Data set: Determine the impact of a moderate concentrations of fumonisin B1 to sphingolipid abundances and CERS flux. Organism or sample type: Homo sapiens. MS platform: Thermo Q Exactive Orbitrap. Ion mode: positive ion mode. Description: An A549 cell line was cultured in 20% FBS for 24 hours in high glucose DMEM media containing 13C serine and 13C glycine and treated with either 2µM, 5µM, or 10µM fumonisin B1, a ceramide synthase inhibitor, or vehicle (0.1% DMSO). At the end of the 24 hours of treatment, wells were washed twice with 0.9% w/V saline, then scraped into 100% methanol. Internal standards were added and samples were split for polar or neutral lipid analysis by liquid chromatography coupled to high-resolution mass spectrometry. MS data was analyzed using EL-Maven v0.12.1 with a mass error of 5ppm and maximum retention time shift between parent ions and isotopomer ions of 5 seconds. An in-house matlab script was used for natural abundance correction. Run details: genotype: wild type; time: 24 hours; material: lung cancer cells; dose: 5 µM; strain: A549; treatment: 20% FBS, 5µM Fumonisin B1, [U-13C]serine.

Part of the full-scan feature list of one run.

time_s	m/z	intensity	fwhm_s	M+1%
695	734.512	7.9e5	3	-
696	1448.109	8.6e5	4	-
696	1459.049	7.0e5	5	-
696	1442.057	5.6e5	4	-
696	1521.072	5.3e5	5	-
696	620.570	4.0e5	3	-
697	466.535	1.2e6	4	41
697	1319.610	1.1e6	4	81
697	1454.060	8.5e5	8	114
697	1456.038	7.3e5	4	110
697	1462.029	1.6e6	4	85
697	752.560	1.1e6	12	-
697	1562.114	1.0e6	7	-
697	1472.069	9.3e5	11	94
697	712.523	9.1e5	6	-
697	1438.028	8.7e5	4	105
697	1341.593	7.2e5	4	-
697	922.787	6.8e5	13	-
697	1444.018	6.5e5	3	84
697	824.762	6.5e5	6	-
697	1524.138	6.5e5	4	-
697	739.510	5.2e5	11	-
697	773.354	5.0e5	5	-
697	509.504	4.4e5	5	-
698	744.494	1.9e6	5	52
698	683.294	1.2e6	5	-
698	1449.113	8.1e5	4	-
698	1480.035	7.5e5	5	83
698	859.331	1.3e6	5	40
698	805.324	1.1e6	4	46
698	810.279	8.0e5	3	-
698	788.557	7.4e5	3	54
698	1572.100	7.4e5	4	110
698	663.454	7.3e5	18	-
698	1474.124	6.8e5	8	116
698	822.591	5.3e5	4	-
698	728.561	3.6e5	6	-
699	1450.121	1.7e6	3	62
699	763.508	1.3e6	4	-
699	843.309	8.2e5	13	-
699	714.542	1.5e6	7	-
699	1468.075	9.1e5	5	101
699	1471.938	8.0e5	5	-
699	1530.090	6.6e5	7	126
699	648.497	6.2e5	3	-
699	898.778	4.8e5	7	-
699	952.834	4.1e5	8	-
699	804.575	3.1e5	3	-
700	821.589	1.7e6	13	-
700	1548.098	1.5e6	8	128
700	1073.310	1.1e6	3	89
700	906.606	9.9e5	5	-
700	917.613	8.4e5	4	-
700	1486.085	8.0e5	5	106
700	1462.086	5.0e5	5	-
700	517.447	4.7e5	12	-
700	1578.143	1.5e6	8	86
700	754.575	1.4e6	6	54
700	1072.309	8.5e5	5	-
700	1463.087	8.0e5	6	-
700	1455.914	6.4e5	4	-
700	1600.127	6.0e5	12	69
700	659.589	4.9e5	4	-
701	934.639	1.9e6	5	49
701	730.575	1.2e6	5	51
701	1640.164	1.2e6	5	110
701	812.520	7.5e5	4	-
701	726.535	5.1e5	5	-
701	1439.125	5.1e5	2	-
701	870.603	5.1e5	6	-
701	1506.051	4.6e5	3	-
701	1472.942	4.3e5	3	97
701	1488.045	3.7e5	5	-
701	649.519	1.8e6	6	48
701	846.542	1.3e6	5	46
701	1560.097	4.0e5	8	-
701	814.527	4.0e5	4	-
702	1497.165	1.9e6	4	95
702	658.585	1.2e6	5	-
702	842.591	8.2e5	4	-
702	1604.161	6.3e5	7	-
702	1494.090	6.0e5	4	142
702	1557.110	5.4e5	7	-
702	1483.147	5.0e5	6	73
702	1503.201	4.3e5	2	-
702	1583.179	3.2e5	4	-
702	1535.178	1.7e6	4	75
702	1598.116	5.5e5	5	108
702	1455.118	5.3e5	3	-
702	813.524	4.5e5	7	-
702	1489.046	3.8e5	5	-
703	845.601	1.7e6	6	86
703	563.504	1.4e6	5	38
703	932.613	9.1e5	5	-
703	930.608	6.2e5	4	74
703	771.514	5.8e5	6	-
703	908.617	5.8e5	7	-
703	722.305	3.4e5	4	-
703	778.575	1.1e6	7	-
703	719.606	8.6e5	5	54
703	492.426	5.5e5	15	-
703	1457.079	3.6e5	5	-
703	503.431	2.9e5	4	-
704	607.392	1.9e6	5	49
704	1508.066	1.2e6	5	110
704	721.613	1.1e6	5	52
704	739.544	4.7e5	10	-
704	1558.076	4.4e5	5	-
704	1482.053	4.2e5	3	-
704	1484.061	3.7e5	3	-
704	321.174	2.7e5	9	-
704	698.512	1.5e6	5	51
704	788.598	8.3e5	8	-
704	1556.066	6.2e5	4	-
704	726.505	3.3e5	3	-
705	668.619	1.2e6	7	-
705	839.632	6.7e5	5	71
705	1440.043	5.6e5	4	-
705	860.335	3.5e5	3	-
705	909.621	3.2e5	5	-
705	1464.136	1.0e6	4	-
705	1442.051	6.2e5	4	-
705	696.494	5.4e5	4	-
706	710.305	4.9e5	4	-
706	738.542	1.7e6	6	-
706	1581.167	1.3e6	8	-
706	753.588	1.2e6	4	45
706	940.683	8.6e5	7	41
706	822.542	8.3e5	7	-
706	1506.902	7.7e5	5	82
706	533.493	7.5e5	7	47
706	1602.141	6.3e5	3	57
706	1642.179	6.2e5	5	117
706	892.322	5.3e5	3	-
706	1605.168	4.7e5	4	-
707	721.585	1.3e6	8	-
707	723.661	1.3e6	3	57
707	1281.842	1.3e6	4	63
707	669.622	5.8e5	6	-
707	812.557	4.8e5	4	-
708	633.582	8.6e5	7	-
708	854.246	6.2e5	5	-
708	540.526	5.4e5	4	-
708	523.519	5.2e5	3	-
708	1450.123	1.2e6	4	94
708	1580.163	1.2e6	7	-
708	1524.140	9.7e5	6	80
708	1408.075	9.5e5	5	57
708	1490.155	9.2e5	4	-
708	847.605	6.7e5	8	-
708	651.535	6.0e5	8	-
708	1437.145	5.5e5	4	-
708	1607.182	5.0e5	6	-
708	1485.159	4.5e5	4	-
708	489.416	3.7e5	14	-
708	752.520	3.3e5	5	-
709	1466.111	1.5e6	5	72
709	538.519	8.9e5	5	35
709	772.528	1.9e6	5	50
709	818.591	1.2e6	6	58
709	522.516	1.2e6	5	-
709	778.538	9.6e5	6	58
710	589.519	1.5e6	6	45
710	1477.103	1.2e6	4	-
710	1533.111	1.1e6	6	-
710	828.589	7.7e5	4	-
710	1521.110	6.5e5	4	-
710	816.555	6.3e5	9	-
710	1606.179	5.2e5	8	-
710	1486.162	4.5e5	4	-
710	1466.173	3.6e5	3	126
710	1523.085	3.0e5	5	-
710	1496.050	1.1e6	3	92
710	894.257	1.1e6	5	-
710	790.525	9.0e5	6	-
710	1514.057	7.9e5	4	116
710	634.585	4.9e5	5	-
710	864.802	4.5e5	16	-
710	385.274	3.6e5	5	-
711	858.280	1.1e6	5	-
711	1464.101	8.5e5	4	96
711	444.420	6.3e5	4	-
711	1557.111	6.0e5	4	-
711	1484.146	3.9e5	2	-
711	896.256	3.7e5	3	-
711	788.557	1.7e6	4	57
711	1550.154	1.0e6	5	-
711	551.504	9.0e5	4	-
711	1476.141	8.5e5	5	124
711	1490.911	7.4e5	3	80
711	1435.094	4.6e5	3	-
711	829.594	4.6e5	4	-
711	1582.122	4.4e5	2	79
711	1504.069	4.3e5	8	104
712	884.617	1.5e6	9	78
712	874.274	1.4e6	4	-
712	1532.107	1.4e6	6	-
712	891.302	1.3e6	4	-
712	1490.109	1.1e6	6	-
712	863.307	9.3e5	4	-
